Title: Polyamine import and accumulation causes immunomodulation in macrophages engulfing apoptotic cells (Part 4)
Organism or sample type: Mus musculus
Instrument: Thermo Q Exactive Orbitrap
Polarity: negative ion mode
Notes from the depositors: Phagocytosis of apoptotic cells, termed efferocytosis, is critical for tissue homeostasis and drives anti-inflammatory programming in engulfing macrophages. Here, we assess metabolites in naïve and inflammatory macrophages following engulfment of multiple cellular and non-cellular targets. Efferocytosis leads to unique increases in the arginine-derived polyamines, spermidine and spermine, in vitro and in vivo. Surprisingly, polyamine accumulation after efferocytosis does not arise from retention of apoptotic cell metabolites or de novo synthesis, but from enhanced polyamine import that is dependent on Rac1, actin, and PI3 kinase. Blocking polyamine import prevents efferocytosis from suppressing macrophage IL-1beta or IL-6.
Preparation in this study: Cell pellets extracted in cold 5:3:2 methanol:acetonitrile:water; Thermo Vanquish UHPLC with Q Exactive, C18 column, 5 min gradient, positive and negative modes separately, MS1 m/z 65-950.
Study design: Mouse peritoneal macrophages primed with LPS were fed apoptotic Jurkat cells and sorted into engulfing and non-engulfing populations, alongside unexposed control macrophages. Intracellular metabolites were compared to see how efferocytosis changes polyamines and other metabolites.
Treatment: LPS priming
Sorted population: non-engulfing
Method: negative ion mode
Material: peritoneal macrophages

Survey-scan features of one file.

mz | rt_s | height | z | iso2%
83.023 | 3 | 1.9e6 | - | -
103.013 | 5 | 1.5e6 | - | -
83.023 | 9 | 2.0e6 | - | -
112.984 | 9 | 1.8e6 | - | -
103.013 | 9 | 1.5e6 | - | -
109.039 | 9 | 6.5e5 | - | -
112.984 | 12 | 1.8e6 | - | -
103.013 | 12 | 1.5e6 | - | -
83.023 | 13 | 1.8e6 | - | -
109.039 | 13 | 6.6e5 | - | -
86.023 | 14 | 5.8e5 | - | -
83.023 | 16 | 2.0e6 | - | -
86.023 | 17 | 5.5e5 | - | -
68.013 | 17 | 5.5e5 | - | -
86.023 | 19 | 5.6e5 | - | -
91.029 | 19 | 1.9e5 | - | -
83.023 | 20 | 1.8e6 | - | -
112.984 | 22 | 1.6e6 | - | -
86.023 | 22 | 5.0e5 | - | -
109.039 | 24 | 5.9e5 | - | -
117.927 | 25 | 4.0e5 | - | -
83.023 | 25 | 1.9e6 | - | -
112.984 | 25 | 1.8e6 | - | -
103.013 | 25 | 1.5e6 | - | -
84.989 | 25 | 2.7e5 | - | -
83.023 | 26 | 1.8e6 | - | -
112.984 | 28 | 1.7e6 | - | -
103.013 | 28 | 1.4e6 | - | -
83.023 | 30 | 1.9e6 | - | -
68.013 | 30 | 5.1e5 | - | -
164.010 | 31 | 3.0e6 | - | -
348.002 | 31 | 1.0e6 | - | -
368.984 | 31 | 6.1e5 | - | -
370.980 | 31 | 2.3e5 | 1 | 10
344.005 | 31 | 1.3e6 | 1 | -
171.498 | 31 | 8.0e5 | 2 | -
342.997 | 31 | 1.9e5 | - | -
347.003 | 31 | 9.6e6 | 1 | 39
96.968 | 31 | 3.3e6 | - | -
74.023 | 31 | 4.7e5 | - | -
350.995 | 31 | 4.5e5 | - | -
174.496 | 31 | 3.0e5 | 2 | -
695.013 | 31 | 2.6e5 | 1 | 75
82.028 | 31 | 2.0e5 | 1 | -
172.997 | 32 | 8.5e6 | 2 | -
173.994 | 32 | 3.3e6 | 1 | 4
343.995 | 32 | 1.8e6 | 1 | 10
96.959 | 32 | 8.6e5 | - | -
174.993 | 32 | 4.6e5 | - | -
351.012 | 32 | 4.5e5 | 1 | -
677.040 | 32 | 4.3e5 | 1 | 50
352.996 | 32 | 3.4e5 | - | -
164.956 | 32 | 2.3e5 | - | -
503.035 | 32 | 2.2e5 | 2 | -
78.957 | 32 | 2.3e6 | - | -
524.984 | 33 | 1.1e6 | 1 | -
135.893 | 33 | 3.5e5 | - | -
164.010 | 33 | 5.6e7 | 2 | -
427.007 | 33 | 4.5e6 | 1 | -
134.893 | 33 | 3.5e6 | - | -
166.007 | 33 | 1.3e6 | 2 | -
136.890 | 33 | 1.1e6 | - | -
757.044 | 33 | 4.1e5 | 1 | -
165.008 | 33 | 3.9e5 | 2 | -
338.988 | 33 | 3.8e5 | 1 | -
329.531 | 33 | 2.0e5 | - | -
329.030 | 33 | 1.4e7 | 1 | 2
378.018 | 33 | 9.0e5 | 2 | -
659.067 | 33 | 4.8e5 | 1 | -
351.997 | 33 | 4.8e5 | - | -
333.023 | 33 | 3.2e5 | 1 | -
448.989 | 33 | 3.0e5 | 1 | -
543.037 | 33 | 2.8e5 | 2 | -
445.982 | 33 | 2.7e5 | - | -
291.083 | 34 | 2.9e7 | 1 | 2
132.945 | 34 | 1.5e7 | - | -
78.957 | 34 | 6.9e6 | - | -
96.959 | 34 | 3.3e6 | - | -
174.040 | 34 | 1.5e6 | 1 | -
289.067 | 34 | 1.2e6 | 1 | 13
261.072 | 34 | 1.2e6 | 1 | -
201.087 | 34 | 7.3e5 | 1 | -
233.077 | 34 | 4.0e5 | 1 | -
184.985 | 34 | 3.8e5 | - | -
215.066 | 34 | 3.8e5 | - | -
145.037 | 34 | 3.5e5 | - | -
157.097 | 34 | 3.2e5 | - | -
206.869 | 34 | 1.2e6 | - | -
268.870 | 34 | 1.0e6 | - | -
132.029 | 34 | 7.2e5 | 1 | -
270.867 | 34 | 3.5e5 | - | -
622.960 | 34 | 2.8e5 | - | -
562.930 | 34 | 2.4e5 | 1 | -
208.866 | 34 | 8.3e5 | - | -
194.936 | 34 | 7.5e5 | - | -
168.990 | 34 | 3.1e5 | - | -
129.018 | 34 | 3.1e5 | - | -
170.832 | 35 | 7.6e5 | - | -
168.835 | 35 | 4.8e5 | - | -
172.829 | 35 | 3.5e5 | - | -
96.968 | 36 | 1.4e8 | 1 | 1
444.979 | 36 | 1.3e6 | - | -
389.060 | 36 | 1.3e6 | 1 | -
428.847 | 36 | 7.1e5 | - | -
542.956 | 36 | 6.9e5 | - | -
526.824 | 36 | 6.4e5 | - | -
624.800 | 36 | 5.7e5 | - | -
446.975 | 36 | 5.4e5 | - | -
640.933 | 36 | 3.8e5 | - | -
544.951 | 36 | 2.1e5 | - | -
122.968 | 36 | 4.7e6 | - | -
103.013 | 36 | 1.7e6 | - | -
191.019 | 36 | 1.2e6 | - | -
390.900 | 36 | 9.3e5 | - | -
330.870 | 36 | 5.3e5 | - | -
174.946 | 36 | 3.6e5 | - | -
366.846 | 36 | 3.4e5 | - | -
111.019 | 36 | 2.9e5 | - | -
488.877 | 36 | 2.4e5 | - | -
123.968 | 36 | 2.3e5 | - | -
132.945 | 37 | 4.0e7 | 1 | 45
194.945 | 37 | 3.1e7 | 1 | 2
78.957 | 37 | 1.4e7 | - | -
176.935 | 37 | 1.4e7 | - | -
292.923 | 37 | 5.7e6 | - | -
156.924 | 37 | 9.2e5 | - | -
412.882 | 37 | 7.8e5 | - | -
117.018 | 37 | 3.9e5 | - | -
158.924 | 37 | 3.4e5 | - | -
510.858 | 37 | 2.2e5 | - | -
178.939 | 37 | 1.9e5 | - | -
314.905 | 37 | 1.4e6 | - | -
196.894 | 37 | 7.2e5 | - | -
146.045 | 37 | 4.3e5 | - | -
96.968 | 37 | 1.6e8 | - | -
78.957 | 37 | 1.5e7 | - | -
216.928 | 37 | 3.5e6 | - | -
70.944 | 37 | 1.7e6 | - | -
72.942 | 37 | 1.3e6 | - | -
274.887 | 37 | 1.2e6 | - | -
142.972 | 37 | 1.1e6 | - | -
140.974 | 37 | 1.0e6 | - | -
87.971 | 37 | 8.9e5 | - | -
336.887 | 37 | 8.3e5 | - | -
195.975 | 37 | 7.2e5 | - | -
193.978 | 37 | 6.7e5 | - | -
89.968 | 37 | 6.4e5 | - | -
198.917 | 37 | 6.2e5 | - | -
135.028 | 37 | 4.2e5 | - | -
252.905 | 37 | 3.9e5 | - | -
368.984 | 37 | 3.9e5 | - | -
197.972 | 37 | 3.8e5 | - | -
144.969 | 37 | 3.0e5 | - | -
125.945 | 37 | 2.7e5 | - | -
123.948 | 37 | 2.3e5 | - | -
74.939 | 37 | 1.9e5 | - | -
154.927 | 38 | 1.4e7 | - | -
212.886 | 38 | 5.6e6 | - | -
214.883 | 38 | 3.7e6 | - | -
144.868 | 38 | 2.0e6 | - | -
146.865 | 38 | 1.9e6 | - | -
136.916 | 38 | 8.9e5 | - | -
248.863 | 38 | 6.1e5 | - | -
250.860 | 38 | 5.8e5 | - | -
148.862 | 38 | 5.3e5 | - | -
200.931 | 38 | 4.7e5 | - | -
162.841 | 38 | 3.9e5 | - | -
130.888 | 38 | 3.6e5 | - | -
164.839 | 38 | 3.4e5 | - | -
138.913 | 38 | 2.7e5 | - | -
154.880 | 38 | 3.8e6 | - | -
272.842 | 38 | 1.5e6 | - | -
80.973 | 38 | 1.3e6 | - | -
330.801 | 38 | 1.2e6 | - | -
328.804 | 38 | 7.7e5 | - | -
388.759 | 38 | 6.3e5 | - | -
82.970 | 38 | 6.2e5 | - | -
128.891 | 38 | 3.0e5 | - | -
92.926 | 38 | 9.9e7 | - | -
94.923 | 38 | 6.8e7 | - | -
268.801 | 38 | 2.1e7 | - | -
270.798 | 38 | 1.4e7 | - | -
266.804 | 38 | 1.3e7 | - | -
152.882 | 38 | 1.2e7 | - | -
150.885 | 38 | 1.2e7 | - | -
210.842 | 38 | 9.8e6 | - | -
208.844 | 38 | 7.3e6 | - | -
326.759 | 38 | 6.2e6 | - | -
212.839 | 38 | 4.9e6 | - | -
272.795 | 38 | 4.3e6 | - | -
284.775 | 38 | 1.3e6 | - | -
108.900 | 38 | 1.2e6 | - | -
110.897 | 38 | 7.6e5 | - | -
234.868 | 38 | 6.1e5 | - | -
156.877 | 38 | 4.0e5 | - | -
294.824 | 38 | 3.3e5 | - | -
236.865 | 38 | 3.2e5 | - | -
292.845 | 38 | 3.3e6 | - | -
290.848 | 38 | 2.4e6 | - | -
232.889 | 38 | 2.1e6 | - | -
316.889 | 38 | 2.0e6 | - | -
234.886 | 38 | 1.9e6 | - | -
256.934 | 38 | 1.9e6 | - | -
314.893 | 38 | 1.9e6 | - | -
278.829 | 38 | 1.7e6 | - | -
276.832 | 38 | 1.2e6 | - | -
300.877 | 38 | 1.1e6 | - | -
174.930 | 38 | 1.1e6 | - | -
302.874 | 38 | 1.0e6 | - | -
220.870 | 38 | 1.0e6 | - | -
218.873 | 38 | 9.8e5 | - | -
280.827 | 38 | 8.5e5 | - | -
103.951 | 38 | 7.3e5 | - | -
176.927 | 38 | 6.6e5 | - | -
160.914 | 38 | 6.2e5 | - | -
318.887 | 38 | 5.9e5 | - | -
236.883 | 38 | 5.4e5 | - | -
250.833 | 38 | 5.1e5 | - | -
119.946 | 38 | 4.3e5 | - | -
162.911 | 38 | 3.4e5 | - | -
288.858 | 38 | 3.2e5 | - | -
116.971 | 39 | 2.7e7 | 1 | 34
102.955 | 39 | 9.1e6 | - | -
104.952 | 39 | 3.3e6 | - | -
280.978 | 39 | 2.7e6 | 1 | 32
198.975 | 39 | 1.8e6 | - | -
258.931 | 39 | 1.2e6 | - | -
242.918 | 39 | 9.5e5 | - | -
420.940 | 39 | 8.7e5 | - | -
200.972 | 39 | 6.3e5 | - | -
184.959 | 39 | 6.0e5 | - | -
244.915 | 39 | 5.8e5 | - | -
422.937 | 39 | 5.5e5 | - | -
406.924 | 39 | 4.7e5 | - | -
502.943 | 39 | 4.0e5 | - | -
408.921 | 39 | 3.3e5 | - | -
478.899 | 39 | 2.7e5 | - | -
504.940 | 39 | 2.3e5 | - | -
560.902 | 39 | 2.2e5 | - | -
247.022 | 39 | 1.9e5 | - | -
466.880 | 39 | 1.9e5 | - | -
215.032 | 39 | 7.0e7 | 1 | 33
179.055 | 39 | 2.2e7 | 1 | 1
89.023 | 39 | 8.5e6 | 1 | -
113.023 | 39 | 5.0e6 | 1 | -
101.023 | 39 | 3.8e6 | 1 | -
119.034 | 39 | 3.8e6 | - | -
225.061 | 39 | 3.7e6 | 1 | -
161.044 | 39 | 3.7e6 | 1 | -
71.012 | 39 | 3.6e6 | 1 | -
239.077 | 39 | 2.9e6 | 1 | -
213.016 | 39 | 2.8e6 | 1 | 31
143.034 | 39 | 2.5e6 | 1 | -
87.007 | 39 | 1.8e6 | - | -
362.982 | 39 | 1.7e6 | 1 | 30
177.039 | 39 | 1.5e6 | - | -
237.091 | 39 | 1.3e6 | - | -
359.119 | 39 | 1.2e6 | - | -
348.966 | 39 | 9.9e5 | - | -
131.034 | 39 | 9.6e5 | - | -
129.018 | 39 | 9.4e5 | - | -
82.953 | 39 | 9.2e5 | - | -
321.080 | 39 | 9.0e5 | 1 | -
159.029 | 39 | 7.4e5 | - | -
444.984 | 39 | 7.1e5 | - | -
85.028 | 39 | 6.5e5 | - | -
149.044 | 39 | 5.6e5 | - | -
164.956 | 39 | 5.5e5 | - | -
277.033 | 39 | 5.1e5 | - | -
430.969 | 39 | 4.5e5 | - | -
175.024 | 39 | 4.2e5 | - | -
282.958 | 39 | 3.6e5 | - | -
334.950 | 39 | 3.2e5 | - | -
252.947 | 39 | 3.0e5 | - | -
350.963 | 39 | 3.0e5 | - | -
261.059 | 39 | 2.9e5 | - | -
85.003 | 39 | 2.6e5 | - | -
99.007 | 39 | 2.4e5 | - | -
246.960 | 39 | 2.4e5 | - | -
84.950 | 39 | 2.4e5 | - | -
307.064 | 39 | 2.4e5 | - | -
403.083 | 39 | 2.4e5 | - | -
125.023 | 39 | 2.3e5 | - | -
297.036 | 39 | 2.3e5 | - | -
364.961 | 39 | 2.2e5 | - | -
446.982 | 39 | 2.2e5 | - | -
416.953 | 39 | 2.2e5 | - | -
186.956 | 39 | 2.2e5 | - | -
200.954 | 39 | 2.0e5 | - | -
488.927 | 39 | 2.0e5 | - | -
68.013 | 39 | 4.2e5 | - | -
260.976 | 39 | 3.6e5 | - | -
106.040 | 39 | 2.5e5 | - | -
137.034 | 40 | 2.4e5 | - | -
320.971 | 40 | 2.6e5 | - | -
74.960 | 40 | 2.4e5 | - | -
141.016 | 40 | 6.1e7 | 1 | 1
75.007 | 40 | 8.3e5 | - | -
115.919 | 40 | 2.0e5 | - | -
127.000 | 41 | 2.5e7 | 1 | 1
223.019 | 41 | 6.2e6 | 1 | 1
305.023 | 41 | 6.2e6 | 1 | 2
99.005 | 41 | 4.0e6 | - | -
291.007 | 41 | 3.9e6 | 1 | 2
209.004 | 41 | 2.6e6 | - | -
84.989 | 41 | 8.9e5 | - | -
166.993 | 41 | 8.7e5 | - | -
127.995 | 41 | 7.6e5 | - | -
248.996 | 41 | 6.8e5 | - | -
113.979 | 41 | 2.9e5 | - | -
387.026 | 41 | 3.6e6 | 1 | -
373.010 | 41 | 2.9e6 | - | -
181.008 | 41 | 2.5e6 | 1 | -
469.029 | 41 | 1.8e6 | 1 | -
263.012 | 41 | 1.5e6 | 1 | -
345.015 | 41 | 1.3e6 | 1 | 5
427.018 | 41 | 6.2e5 | 1 | -
156.990 | 41 | 6.0e5 | - | -
403.000 | 41 | 3.0e5 | - | -
320.997 | 41 | 2.9e5 | - | -
316.984 | 41 | 2.5e5 | - | -
656.996 | 41 | 1.9e5 | - | -
413.003 | 42 | 4.7e5 | 1 | -
478.974 | 42 | 2.6e5 | 1 | -
331.000 | 42 | 8.4e5 | 1 | -
246.981 | 42 | 5.7e5 | 1 | -
141.010 | 42 | 4.8e5 | - | -
410.987 | 42 | 4.0e5 | 1 | -
492.990 | 42 | 3.2e5 | 1 | -
509.021 | 42 | 3.0e5 | 1 | -
396.971 | 42 | 2.9e5 | - | -
574.993 | 42 | 2.8e5 | - | -
142.995 | 42 | 2.8e5 | - | -
642.981 | 42 | 2.4e5 | 1 | -
495.006 | 42 | 2.3e5 | 1 | -
314.968 | 42 | 2.0e5 | - | -
71.012 | 42 | 8.5e5 | - | -
560.977 | 42 | 3.1e5 | 1 | -
328.984 | 42 | 2.7e5 | - | -
232.965 | 42 | 2.3e5 | - | -
113.021 | 43 | 1.2e6 | 1 | -
141.010 | 44 | 4.0e5 | - | -
116.927 | 45 | 1.1e6 | - | -
141.021 | 46 | 2.5e5 | - | -
141.010 | 47 | 3.5e5 | - | -
470.987 | 47 | 2.3e5 | - | -
141.011 | 49 | 2.5e5 | - | -
619.019 | 50 | 6.4e5 | 1 | -
374.014 | 50 | 3.1e5 | - | -
715.038 | 51 | 2.5e5 | - | -
141.015 | 52 | 4.7e7 | - | -
455.013 | 52 | 1.7e6 | 1 | -
276.991 | 52 | 1.3e6 | - | -
358.995 | 52 | 1.3e6 | 1 | 2
537.016 | 52 | 1.1e6 | 1 | 4
551.032 | 52 | 9.7e5 | - | -
523.000 | 52 | 6.8e5 | 1 | -
633.035 | 52 | 4.8e5 | 1 | -
86.023 | 52 | 4.4e5 | - | -
605.004 | 52 | 4.4e5 | 1 | 5
701.022 | 52 | 4.3e5 | 1 | -
687.007 | 52 | 2.8e5 | 1 | -
508.985 | 52 | 2.7e5 | 1 | -
552.990 | 52 | 2.1e5 | 1 | -
590.988 | 52 | 2.0e5 | 1 | -
440.997 | 52 | 8.3e5 | 1 | 2
388.984 | 52 | 2.5e5 | - | -
485.003 | 52 | 2.2e5 | - | -
567.006 | 52 | 2.0e5 | - | -
426.982 | 53 | 3.0e5 | - | -
306.981 | 53 | 1.9e5 | - | -
344.979 | 54 | 4.3e5 | 1 | -
194.988 | 54 | 6.4e5 | 1 | -
112.984 | 55 | 5.9e6 | - | -
262.976 | 55 | 5.7e5 | 1 | 7
330.963 | 55 | 1.9e5 | 1 | 26
83.024 | 56 | 1.7e6 | - | -
180.972 | 57 | 2.6e5 | - | -
248.960 | 57 | 2.5e5 | - | -
302.968 | 57 | 2.3e5 | - | -
234.981 | 57 | 2.1e5 | - | -
232.965 | 57 | 1.9e5 | - | -
116.927 | 57 | 1.8e6 | - | -
116.927 | 59 | 1.8e6 | - | -
83.024 | 60 | 2.0e6 | - | -
96.968 | 60 | 7.4e5 | - | -
102.955 | 60 | 4.5e5 | - | -
286.937 | 60 | 2.0e5 | 1 | -
220.965 | 60 | 1.9e5 | - | -
218.949 | 61 | 4.7e5 | - | -
141.015 | 64 | 5.7e6 | - | -
72.008 | 64 | 4.0e5 | - | -
164.956 | 64 | 2.1e5 | - | -
91.029 | 64 | 1.9e5 | - | -
83.023 | 64 | 2.1e6 | - | -
103.013 | 64 | 1.2e6 | - | -
84.989 | 64 | 7.9e5 | 1 | -
68.013 | 64 | 6.3e5 | - | -
152.977 | 64 | 4.3e5 | - | -
98.023 | 64 | 4.1e5 | - | -
